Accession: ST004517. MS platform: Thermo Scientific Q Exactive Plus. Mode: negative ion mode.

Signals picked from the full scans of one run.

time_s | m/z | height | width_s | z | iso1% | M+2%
615 | 547.2952 | 1.3e5 | 5 | 1 | 36 | -
615 | 381.2286 | 8.7e5 | 4 | 1 | 23 | 3
615 | 513.3440 | 2.5e5 | 7 | 1 | 31 | 6
615 | 373.1872 | 2.0e5 | 8 | 1 | 21 | -
616 | 146.9661 | 5.3e5 | 4 | - | - | -
617 | 485.2698 | 1.3e5 | 3 | 1 | 34 | -
617 | 511.3279 | 6.5e5 | 4 | 1 | 31 | -
617 | 146.9661 | 5.4e5 | 4 | - | - | -
617 | 273.0772 | 1.2e5 | 5 | 1 | 14 | -
618 | 497.3125 | 1.2e5 | 5 | 1 | 32 | -
619 | 631.2778 | 1.0e5 | 4 | 1 | 34 | -
619 | 407.2806 | 9.4e4 | 7 | - | - | -
619 | 421.2598 | 8.9e5 | 3 | 1 | 27 | 4
619 | 467.2652 | 7.0e5 | 5 | 1 | 28 | 3
619 | 1003.5363 | 2.5e5 | 4 | 1 | 51 | 18
619 | 163.0403 | 1.8e5 | 4 | 1 | 10 | -
619 | 623.3090 | 8.8e4 | 6 | 1 | 31 | -
620 | 499.3283 | 1.8e5 | 4 | 1 | 36 | -
620 | 450.2978 | 1.5e5 | 4 | - | - | -
621 | 434.2088 | 1.3e5 | 6 | 1 | 32 | -
621 | 214.1452 | 4.6e5 | 4 | 1 | 12 | -
621 | 351.1354 | 2.0e5 | 4 | 1 | 19 | -
622 | 384.2507 | 1.2e5 | 4 | 1 | 19 | -
623 | 552.2933 | 9.3e4 | 3 | - | - | -
624 | 321.0519 | 9.0e4 | 4 | 1 | 17 | -
624 | 1047.5642 | 2.3e5 | 3 | 1 | 53 | 20
624 | 272.1296 | 1.3e5 | 3 | 1 | 21 | -
625 | 146.9661 | 5.4e5 | 3 | - | - | -
625 | 373.0720 | 3.1e5 | 3 | 1 | 22 | -
625 | 653.3196 | 1.4e5 | 9 | 1 | 37 | -
625 | 467.2110 | 8.7e4 | 4 | - | - | -
625 | 419.0776 | 8.6e4 | 3 | 1 | 22 | -
626 | 381.2286 | 5.9e5 | 3 | 1 | 23 | 3
626 | 579.1512 | 4.0e5 | 3 | 1 | 29 | 7
626 | 531.3002 | 1.2e5 | 5 | 1 | 34 | -
626 | 481.3175 | 9.8e4 | 5 | 1 | 36 | -
626 | 565.2842 | 1.5e5 | 4 | 1 | 35 | -
626 | 527.2688 | 9.4e4 | 12 | 1 | 36 | -
627 | 551.2690 | 3.3e5 | 4 | 1 | 32 | 4
627 | 279.1605 | 2.5e5 | 4 | 1 | 18 | -
627 | 225.1135 | 2.4e5 | 4 | 1 | 12 | -
627 | 583.2947 | 8.8e4 | 4 | 1 | 38 | -
627 | 497.3124 | 2.6e5 | 4 | 1 | 32 | -
627 | 409.2236 | 1.3e5 | 4 | 1 | 26 | -
627 | 428.2114 | 1.2e5 | 4 | 1 | 24 | -
628 | 475.2681 | 8.3e4 | 3 | 1 | 28 | -
629 | 146.9661 | 5.8e5 | 8 | - | - | -
629 | 609.3295 | 2.3e5 | 4 | 1 | 44 | 9
629 | 1091.5715 | 2.1e5 | 3 | 1 | 53 | 19
629 | 429.1956 | 1.2e5 | 3 | 1 | 20 | -
629 | 343.2130 | 1.0e5 | 12 | 1 | 22 | -
629 | 413.2006 | 5.2e5 | 8 | 1 | 23 | 5
630 | 605.2987 | 1.8e5 | 5 | 1 | 41 | -
630 | 420.1933 | 1.3e5 | 4 | 1 | 29 | -
630 | 492.2973 | 8.4e4 | 8 | 1 | 30 | -
631 | 430.2272 | 1.7e5 | 4 | 1 | 25 | -
631 | 480.2144 | 1.7e5 | 6 | 1 | 28 | -
631 | 393.1932 | 9.4e4 | 9 | - | - | -
633 | 529.3388 | 2.9e5 | 3 | 1 | 32 | -
633 | 227.1292 | 2.0e5 | 4 | 1 | 13 | -
633 | 1135.5985 | 1.7e5 | 3 | 1 | 55 | 22
634 | 204.0668 | 3.6e5 | 3 | 1 | 10 | -
635 | 415.2166 | 1.6e5 | 4 | 1 | 24 | -
635 | 356.1144 | 9.9e4 | 3 | 1 | 17 | -
635 | 450.2978 | 1.5e5 | 4 | 1 | 28 | -
636 | 527.3232 | 1.3e5 | 7 | 1 | 36 | -
637 | 485.2220 | 9.2e5 | 4 | 1 | 26 | -
637 | 397.1695 | 2.2e5 | 4 | 1 | 23 | -
637 | 451.2706 | 2.0e5 | 5 | 1 | 34 | -
637 | 497.3127 | 1.6e5 | 4 | 1 | 28 | -
637 | 271.1555 | 1.3e5 | 4 | 1 | 13 | -
637 | 1179.6263 | 1.1e5 | 3 | 1 | 62 | 24
638 | 432.2431 | 1.7e5 | 3 | 1 | 23 | -
638 | 499.3286 | 1.3e5 | 3 | 1 | 34 | -
639 | 441.2034 | 9.3e5 | 4 | 1 | 29 | 15
639 | 395.1978 | 6.2e5 | 4 | 1 | 25 | 4
639 | 531.3003 | 4.2e5 | 4 | 1 | 31 | 4
639 | 482.2302 | 4.0e5 | 7 | 1 | 30 | -
639 | 287.1406 | 8.3e4 | 5 | - | - | -
640 | 515.1616 | 8.5e5 | 4 | 1 | 36 | 7
640 | 315.1816 | 1.3e5 | 4 | 1 | 21 | -
640 | 146.9661 | 5.9e5 | 7 | - | - | -
640 | 492.2970 | 1.1e5 | 4 | 1 | 26 | -
641 | 116.9286 | 3.6e5 | 28 | - | - | -
641 | 393.2650 | 2.5e5 | 5 | 1 | 26 | -
641 | 485.1855 | 2.4e5 | 4 | 1 | 27 | -
641 | 331.1303 | 1.1e5 | 4 | 1 | 18 | -
641 | 475.2683 | 9.1e4 | 4 | 1 | 26 | -
641 | 551.2689 | 2.6e5 | 3 | 1 | 30 | -
641 | 430.2271 | 2.4e5 | 3 | 1 | 23 | -
641 | 405.2649 | 1.8e5 | 3 | 1 | 29 | -
642 | 387.2029 | 4.7e5 | 5 | 1 | 18 | 4
642 | 257.1663 | 2.3e5 | 4 | 1 | 17 | -
642 | 395.1649 | 1.8e5 | 4 | 1 | 20 | -
642 | 301.1560 | 1.1e5 | 4 | - | - | -
643 | 529.2846 | 5.9e5 | 6 | 1 | 31 | 2
643 | 215.1291 | 5.4e5 | 4 | 1 | 11 | -
643 | 495.2968 | 8.8e4 | 5 | 1 | 30 | -
643 | 513.3438 | 5.5e5 | 3 | 1 | 31 | 6
643 | 327.2181 | 1.5e5 | 8 | 1 | 21 | -
644 | 357.0867 | 1.1e5 | 3 | 1 | 18 | -
645 | 545.3139 | 3.1e5 | 4 | 1 | 36 | 6
645 | 441.2035 | 7.7e5 | 3 | - | - | -
645 | 395.1978 | 5.3e5 | 3 | - | - | -
645 | 469.2275 | 1.8e5 | 4 | - | - | -
645 | 609.3301 | 3.2e5 | 4 | 1 | 41 | 8
645 | 404.1256 | 1.8e5 | 4 | 1 | 23 | -
647 | 467.2653 | 1.3e5 | 3 | 1 | 29 | -
647 | 497.3128 | 1.0e5 | 3 | 1 | 36 | -
647 | 547.2954 | 9.7e4 | 4 | 1 | 28 | -
647 | 499.3285 | 4.1e5 | 3 | 1 | 31 | -
647 | 116.9286 | 4.0e5 | 6 | - | - | -
647 | 423.2757 | 3.3e5 | 3 | 1 | 23 | -
647 | 248.1296 | 2.7e5 | 4 | 1 | 15 | -
647 | 468.2147 | 1.3e5 | 7 | - | - | -
647 | 421.2601 | 9.9e4 | 5 | 1 | 30 | -
648 | 451.2708 | 1.3e5 | 4 | 1 | 28 | -
648 | 405.2651 | 9.1e4 | 3 | 1 | 23 | -
649 | 479.3020 | 1.6e5 | 4 | 1 | 30 | -
649 | 367.1589 | 1.5e5 | 3 | 1 | 20 | -
649 | 331.1305 | 1.4e5 | 3 | 1 | 16 | -
649 | 539.3057 | 1.1e5 | 4 | - | - | -
649 | 178.9781 | 9.4e4 | 113 | - | - | -
649 | 223.1015 | 1.9e5 | 4 | 1 | 10 | -
649 | 430.2274 | 1.8e5 | 4 | 1 | 27 | -
649 | 301.6318 | 1.6e5 | 26 | - | - | -
649 | 327.0879 | 1.3e5 | 3 | 1 | 20 | -
650 | 537.2898 | 2.8e5 | 4 | 1 | 33 | -
650 | 415.1438 | 9.3e4 | 4 | 1 | 24 | 19
650 | 411.1851 | 8.7e5 | 4 | 1 | 25 | 4
650 | 89.0245 | 6.6e5 | 183 | - | - | -
650 | 146.9661 | 6.1e5 | 7 | - | - | -
650 | 435.1454 | 2.3e5 | 4 | 1 | 29 | -
650 | 432.2432 | 8.6e4 | 3 | - | - | -
651 | 257.1664 | 2.4e5 | 4 | 1 | 14 | -
651 | 395.1649 | 1.8e5 | 3 | 1 | 23 | -
651 | 301.1560 | 1.4e5 | 3 | 1 | 23 | -
651 | 327.1276 | 9.3e4 | 3 | 1 | 21 | -
651 | 301.1302 | 5.3e5 | 24 | - | - | -
651 | 493.2246 | 2.8e5 | 4 | 1 | 26 | -
651 | 467.2116 | 1.9e5 | 5 | - | - | -
651 | 556.2202 | 1.2e5 | 3 | 1 | 26 | -
651 | 611.3458 | 9.7e4 | 3 | 1 | 46 | -
652 | 499.3283 | 6.1e5 | 3 | 1 | 27 | -
652 | 609.3299 | 4.1e5 | 7 | 1 | 35 | -
652 | 545.3141 | 3.7e5 | 4 | 1 | 33 | -
652 | 379.2130 | 2.5e5 | 3 | 1 | 22 | -
652 | 315.1817 | 1.4e5 | 3 | 1 | 15 | -
653 | 547.3303 | 1.5e5 | 3 | 1 | 35 | -
653 | 399.1852 | 1.0e5 | 4 | 1 | 22 | -
653 | 377.1975 | 9.9e4 | 4 | 1 | 20 | -
653 | 415.2166 | 6.3e5 | 6 | 1 | 22 | 4
653 | 248.0979 | 3.8e5 | 3 | 1 | 10 | 4
653 | 311.0938 | 9.8e4 | 3 | - | - | -
654 | 531.3006 | 2.1e5 | 5 | 1 | 31 | -
654 | 450.2981 | 1.4e5 | 3 | 1 | 29 | -
655 | 551.2693 | 1.3e5 | 4 | 1 | 30 | -
655 | 487.2855 | 6.4e5 | 3 | 1 | 27 | 3
655 | 603.2837 | 1.4e5 | 7 | 1 | 37 | -
655 | 601.2677 | 8.5e4 | 4 | 1 | 42 | -
656 | 481.3177 | 2.2e5 | 4 | 1 | 31 | -
656 | 527.2690 | 2.0e5 | 6 | 1 | 26 | -
656 | 241.0875 | 1.2e5 | 4 | 1 | 16 | -
657 | 423.2758 | 7.9e5 | 3 | 1 | 24 | 4
657 | 511.2858 | 6.6e5 | 3 | 1 | 27 | -
657 | 315.1356 | 3.7e5 | 4 | - | - | -
657 | 393.2652 | 2.3e5 | 3 | 1 | 24 | -
657 | 413.2010 | 1.2e5 | 4 | 1 | 22 | -
657 | 368.1904 | 8.9e4 | 3 | 1 | 32 | -
658 | 345.2286 | 6.4e5 | 4 | 1 | 19 | -
658 | 443.2194 | 2.5e5 | 3 | 1 | 30 | 7
658 | 397.2133 | 1.6e5 | 3 | 1 | 24 | -
658 | 461.2914 | 1.6e5 | 4 | 1 | 24 | -
658 | 431.2113 | 1.0e5 | 4 | 1 | 24 | -
658 | 465.1957 | 9.5e4 | 3 | - | - | -
658 | 511.3281 | 3.0e5 | 6 | 1 | 30 | -
659 | 485.2222 | 1.6e5 | 6 | 1 | 31 | -
659 | 401.0882 | 1.1e5 | 3 | 1 | 17 | -
659 | 434.2091 | 1.0e5 | 8 | 1 | 29 | -
659 | 513.3443 | 2.8e5 | 3 | 1 | 32 | -
659 | 517.2846 | 1.9e5 | 3 | 1 | 27 | -
659 | 639.3044 | 1.7e5 | 7 | 1 | 38 | -
660 | 116.9286 | 3.9e5 | 11 | - | - | -
660 | 589.3039 | 4.3e5 | 3 | 1 | 37 | 9
660 | 487.2854 | 3.7e5 | 3 | - | - | -
661 | 531.3004 | 1.8e5 | 9 | - | - | -
661 | 553.3212 | 4.5e5 | 4 | 1 | 35 | 5
661 | 437.2550 | 1.2e5 | 3 | 1 | 26 | -
661 | 470.2753 | 8.8e4 | 3 | 1 | 26 | -
662 | 391.2495 | 7.0e5 | 3 | 1 | 23 | 3
662 | 365.1512 | 9.5e4 | 3 | 1 | 23 | -
662 | 515.2692 | 8.3e4 | 5 | 1 | 32 | -
662 | 146.9661 | 6.1e5 | 4 | - | - | -
662 | 373.1693 | 1.6e5 | 8 | 1 | 21 | -
662 | 515.3047 | 1.0e5 | 4 | 1 | 26 | -
662 | 201.1500 | 8.7e4 | 4 | - | - | -
663 | 603.1992 | 1.4e5 | 6 | 1 | 38 | 10
663 | 411.1852 | 1.3e5 | 4 | 1 | 26 | -
664 | 403.2706 | 8.2e5 | 11 | 1 | 23 | 50
664 | 483.3334 | 4.6e5 | 3 | 1 | 32 | 5
664 | 116.9286 | 4.4e5 | 2 | - | - | -
664 | 283.1192 | 3.3e5 | 3 | 1 | 14 | -
664 | 297.1137 | 3.0e5 | 4 | 1 | 16 | -
664 | 360.1095 | 1.3e5 | 4 | 1 | 19 | -
665 | 430.2275 | 7.2e5 | 3 | 1 | 23 | 3
665 | 315.1357 | 5.1e5 | 3 | - | - | -
665 | 451.2709 | 2.5e5 | 5 | 1 | 29 | -
665 | 467.2118 | 1.6e5 | 6 | 1 | 30 | -
665 | 343.1193 | 1.5e5 | 4 | 1 | 20 | -
665 | 491.2637 | 1.2e5 | 3 | - | - | -
665 | 555.3369 | 1.2e5 | 4 | 1 | 27 | -
665 | 486.2716 | 1.1e5 | 3 | - | - | -
665 | 479.3022 | 2.8e5 | 4 | 1 | 29 | -
665 | 308.1382 | 1.5e5 | 32 | - | - | -
666 | 605.2993 | 2.8e5 | 6 | 1 | 36 | -
666 | 259.1821 | 1.2e5 | 3 | 1 | 17 | -
666 | 397.1808 | 9.6e4 | 3 | 1 | 25 | -
666 | 409.2604 | 8.5e4 | 3 | 1 | 28 | -
666 | 242.1767 | 5.1e5 | 4 | 1 | 13 | -
666 | 191.0354 | 1.3e5 | 4 | - | - | -
666 | 465.1964 | 1.2e5 | 3 | 1 | 31 | -
667 | 589.3043 | 6.2e5 | 3 | 1 | 37 | -
667 | 497.3493 | 3.4e5 | 3 | 1 | 35 | 7
667 | 475.2685 | 1.3e5 | 3 | 1 | 28 | -
667 | 465.3228 | 4.6e5 | 3 | 1 | 30 | -
667 | 415.2170 | 1.1e5 | 5 | 1 | 30 | -
667 | 440.1261 | 9.2e4 | 3 | 1 | 28 | -
668 | 529.2851 | 4.2e5 | 4 | 1 | 29 | -
668 | 462.2044 | 3.9e5 | 3 | 1 | 30 | -
668 | 413.2011 | 3.2e5 | 3 | 1 | 22 | -
668 | 471.2430 | 8.7e5 | 4 | 1 | 26 | 3
668 | 445.1148 | 5.7e5 | 4 | 1 | 25 | 4
669 | 373.1697 | 1.6e5 | 6 | 1 | 19 | -
670 | 529.3392 | 1.2e5 | 3 | 1 | 30 | -
670 | 877.5027 | 8.4e4 | 4 | 1 | 48 | -
671 | 331.2497 | 1.5e5 | 3 | 1 | 21 | -
671 | 513.2904 | 1.2e5 | 18 | 1 | 34 | -
671 | 416.1511 | 1.2e5 | 3 | 1 | 24 | -
671 | 399.1853 | 1.1e5 | 3 | - | - | -
671 | 341.1037 | 2.7e5 | 3 | 1 | 20 | -
671 | 375.1854 | 1.3e5 | 6 | 1 | 19 | -
672 | 535.1468 | 3.7e5 | 3 | 1 | 27 | 6
672 | 423.2760 | 6.8e5 | 3 | 1 | 27 | 4
672 | 116.9287 | 4.8e5 | 9 | - | - | -
673 | 499.3287 | 3.8e5 | 4 | 1 | 29 | -
673 | 555.2257 | 2.2e5 | 3 | 1 | 26 | -
673 | 497.3130 | 1.3e5 | 4 | 1 | 42 | -
673 | 283.1557 | 8.9e4 | 4 | - | - | -
673 | 485.2226 | 1.2e5 | 3 | - | - | -
673 | 611.3460 | 1.2e5 | 3 | 1 | 33 | -
673 | 634.4084 | 1.1e5 | 3 | 1 | 35 | -
673 | 525.2374 | 8.4e4 | 3 | - | - | -
674 | 639.3050 | 2.5e5 | 7 | 1 | 39 | -
674 | 547.2955 | 1.6e5 | 3 | 1 | 29 | -
675 | 397.2059 | 5.7e5 | 4 | 1 | 24 | 5
675 | 530.3340 | 2.0e5 | 3 | 1 | 30 | -
675 | 552.3552 | 1.4e5 | 3 | - | - | -
675 | 467.3372 | 1.2e5 | 3 | - | - | -
675 | 799.4641 | 4.9e5 | 5 | 1 | 48 | -
676 | 490.2637 | 1.3e5 | 2 | 1 | 29 | -
676 | 601.2678 | 1.0e5 | 4 | 1 | 35 | -
676 | 565.2846 | 7.4e5 | 3 | 1 | 33 | -
676 | 481.3176 | 4.0e5 | 3 | 1 | 31 | -
676 | 379.0441 | 2.6e5 | 3 | 1 | 19 | -
676 | 463.3072 | 1.1e5 | 4 | 1 | 30 | -
677 | 553.3213 | 3.4e5 | 3 | 1 | 37 | 7
677 | 402.1962 | 1.3e5 | 4 | 1 | 21 | -
678 | 637.3251 | 5.8e5 | 3 | 1 | 42 | 9
678 | 399.1854 | 2.8e5 | 3 | 1 | 28 | -
678 | 603.2837 | 1.7e5 | 5 | 1 | 35 | -
678 | 465.3227 | 4.9e5 | 4 | 1 | 26 | -
678 | 525.2372 | 9.9e4 | 4 | - | - | -
678 | 413.2012 | 8.8e4 | 4 | - | - | -
679 | 475.2685 | 6.5e5 | 2 | 1 | 27 | -
679 | 470.2764 | 5.4e5 | 2 | 1 | 25 | -
679 | 492.2975 | 4.9e5 | 2 | 1 | 26 | 6
679 | 815.5929 | 4.8e5 | 2 | 1 | 52 | 14
679 | 257.0825 | 3.0e5 | 4 | 1 | 21 | -
679 | 443.2572 | 1.8e5 | 2 | 1 | 31 | 29
679 | 492.2591 | 1.7e5 | 2 | 1 | 23 | -
679 | 84.0091 | 1.1e5 | 31 | - | - | -
679 | 543.2561 | 8.4e4 | 2 | - | - | -
679 | 116.9287 | 5.5e5 | 7 | - | - | -
679 | 466.1990 | 3.0e5 | 3 | 1 | 20 | -
679 | 392.2299 | 2.5e5 | 3 | - | - | -
679 | 349.1664 | 2.0e5 | 2 | 1 | 14 | -
679 | 471.2436 | 1.8e5 | 4 | 1 | 24 | -
679 | 537.1776 | 1.8e5 | 3 | 1 | 35 | -
679 | 227.1294 | 1.3e5 | 3 | - | - | -
679 | 397.2222 | 8.6e4 | 4 | - | - | -
680 | 809.3998 | 1.1e5 | 4 | 1 | 47 | -
680 | 621.2936 | 7.9e5 | 4 | 1 | 40 | -
680 | 801.4792 | 1.4e5 | 5 | 1 | 39 | -
681 | 469.0758 | 6.6e5 | 3 | 1 | 21 | 4
681 | 464.0840 | 4.2e5 | 3 | 1 | 22 | -
681 | 405.2651 | 4.0e5 | 3 | 1 | 24 | -
681 | 486.0660 | 3.3e5 | 3 | 1 | 19 | -
681 | 121.0295 | 2.6e5 | 12 | 1 | 8 | -
681 | 144.0457 | 2.4e5 | 3 | - | - | -
681 | 539.3057 | 2.4e5 | 4 | 1 | 36 | -
681 | 501.0136 | 1.8e5 | 2 | 1 | 28 | -
681 | 517.2847 | 1.7e5 | 3 | 1 | 28 | -
681 | 803.2068 | 1.2e5 | 2 | - | - | -
681 | 508.0869 | 1.1e5 | 3 | 1 | 27 | -
681 | 486.1042 | 1.0e5 | 3 | - | - | -
681 | 451.2707 | 2.1e5 | 4 | 1 | 28 | -
681 | 551.2699 | 1.5e5 | 3 | 1 | 29 | -
681 | 519.3809 | 8.8e4 | 2 | - | - | -
681 | 537.2898 | 8.8e4 | 4 | - | - | -
682 | 499.3285 | 8.2e5 | 3 | 1 | 28 | 6
682 | 485.2222 | 2.0e5 | 3 | 1 | 28 | -
682 | 551.3054 | 1.8e5 | 4 | 1 | 36 | -
682 | 553.2878 | 1.5e5 | 3 | 1 | 28 | 21
682 | 641.3206 | 9.5e4 | 9 | - | - | -
683 | 489.3011 | 1.6e5 | 2 | 1 | 22 | -
683 | 323.1539 | 1.1e5 | 3 | - | - | -
684 | 607.3148 | 7.8e5 | 6 | 1 | 38 | -
684 | 443.2116 | 3.4e5 | 6 | 1 | 23 | -
684 | 397.1687 | 1.2e5 | 6 | - | - | -
684 | 323.1869 | 9.1e4 | 5 | - | - | -
684 | 399.1489 | 5.0e5 | 4 | 1 | 20 | -
684 | 359.2083 | 1.2e5 | 4 | 1 | 21 | -
684 | 369.1747 | 9.3e4 | 5 | - | - | -
685 | 469.2812 | 7.9e5 | 4 | 1 | 25 | -
685 | 481.3178 | 5.0e5 | 3 | 1 | 32 | -
685 | 513.3440 | 4.6e5 | 5 | 1 | 30 | -
685 | 423.2759 | 3.9e5 | 4 | 1 | 27 | -
685 | 668.2949 | 1.1e5 | 4 | - | - | -
685 | 301.2026 | 1.1e5 | 5 | - | - | -
685 | 357.2291 | 8.4e4 | 5 | - | - | -
686 | 483.3338 | 8.1e5 | 4 | 1 | 36 | -
686 | 146.9662 | 7.2e5 | 22 | - | - | -
686 | 530.1312 | 4.1e5 | 3 | 1 | 30 | -
686 | 513.2889 | 3.5e5 | 3 | 1 | 30 | -
686 | 481.0915 | 3.4e5 | 3 | 1 | 23 | 26
686 | 273.1615 | 9.0e4 | 4 | - | - | -
686 | 539.2698 | 8.3e4 | 4 | 1 | 38 | -
686 | 467.2116 | 9.0e5 | 4 | 1 | 25 | -
686 | 116.9287 | 6.4e5 | 9 | - | - | -
686 | 393.1929 | 1.2e5 | 3 | 1 | 25 | -
687 | 445.1147 | 8.1e5 | 3 | 1 | 24 | -
687 | 239.0930 | 6.6e5 | 3 | 1 | 12 | -
687 | 497.3493 | 6.1e5 | 4 | 1 | 29 | 5
687 | 527.2408 | 2.0e5 | 3 | 1 | 29 | -
687 | 517.2842 | 9.8e4 | 7 | - | - | -
687 | 414.2329 | 8.9e4 | 5 | - | - | -
687 | 527.2687 | 8.3e4 | 7 | 1 | 30 | -
688 | 515.3051 | 1.7e5 | 4 | 1 | 34 | -
688 | 509.2588 | 1.5e5 | 5 | 1 | 31 | -
688 | 385.2060 | 1.1e5 | 3 | - | - | -
688 | 251.1270 | 1.1e5 | 2 | - | - | -
688 | 623.3095 | 2.2e5 | 9 | 1 | 41 | -
688 | 339.1818 | 1.3e5 | 10 | 1 | 17 | -
688 | 591.2993 | 9.9e4 | 3 | 1 | 42 | -
689 | 437.2551 | 1.6e5 | 14 | - | - | -
689 | 359.1618 | 1.5e5 | 3 | - | - | -
689 | 566.3162 | 9.3e4 | 2 | 1 | 34 | -
689 | 467.2656 | 4.4e5 | 3 | 1 | 27 | -
689 | 609.3301 | 1.1e5 | 3 | 1 | 39 | -
690 | 421.2602 | 2.0e5 | 4 | 1 | 26 | -
691 | 563.2691 | 5.3e5 | 3 | 1 | 33 | -
691 | 483.2066 | 4.4e5 | 3 | 1 | 26 | -
691 | 527.3235 | 3.1e5 | 3 | 1 | 30 | -
691 | 720.3623 | 1.6e5 | 6 | 1 | 42 | -
691 | 513.2900 | 4.6e5 | 4 | 1 | 31 | -
691 | 460.1886 | 2.0e5 | 3 | 1 | 32 | -
691 | 552.1369 | 1.1e5 | 3 | - | - | -
691 | 560.1358 | 1.0e5 | 3 | 1 | 30 | -
691 | 408.2844 | 9.2e4 | 4 | - | - | -
692 | 489.1411 | 4.0e5 | 3 | 1 | 25 | -
692 | 379.1670 | 1.7e5 | 3 | 1 | 19 | -
692 | 377.2009 | 1.1e5 | 3 | - | - | -
692 | 349.2027 | 1.0e5 | 4 | - | - | -
692 | 440.2768 | 9.2e4 | 3 | - | - | -
692 | 497.3130 | 4.8e5 | 3 | 1 | 31 | -
692 | 423.2875 | 1.9e5 | 4 | 1 | 27 | -
692 | 395.2445 | 1.8e5 | 5 | 1 | 27 | -
692 | 479.3022 | 1.6e5 | 4 | 1 | 34 | -
692 | 515.2694 | 1.2e5 | 4 | 1 | 29 | -
692 | 537.2900 | 9.8e4 | 5 | 1 | 36 | -
693 | 497.3494 | 7.9e5 | 3 | 1 | 32 | 6
693 | 472.2098 | 3.5e5 | 3 | 1 | 25 | -
693 | 325.2027 | 1.3e5 | 11 | 1 | 21 | -
693 | 551.2696 | 4.2e5 | 3 | 1 | 29 | -
693 | 298.1455 | 2.7e5 | 3 | 1 | 18 | -
693 | 359.1621 | 1.9e5 | 3 | - | - | -
693 | 637.2897 | 1.7e5 | 8 | - | - | -
693 | 448.3076 | 1.1e5 | 2 | - | - | -
694 | 511.2745 | 4.5e5 | 5 | 1 | 31 | -
694 | 537.2149 | 1.6e5 | 4 | - | - | -
694 | 553.2848 | 1.3e5 | 4 | 1 | 29 | -
694 | 483.3344 | 1.2e5 | 3 | - | - | -
694 | 490.2820 | 8.8e4 | 3 | - | - | -
695 | 459.0942 | 3.7e5 | 4 | 1 | 21 | -
695 | 533.1674 | 3.2e5 | 4 | 1 | 25 | -
695 | 399.2218 | 2.0e5 | 4 | - | - | -
695 | 422.2305 | 9.8e4 | 4 | - | - | -
696 | 146.9662 | 7.0e5 | 7 | - | - | -
696 | 551.3055 | 2.3e5 | 5 | 1 | 35 | -
696 | 503.1207 | 2.2e5 | 4 | 1 | 36 | -
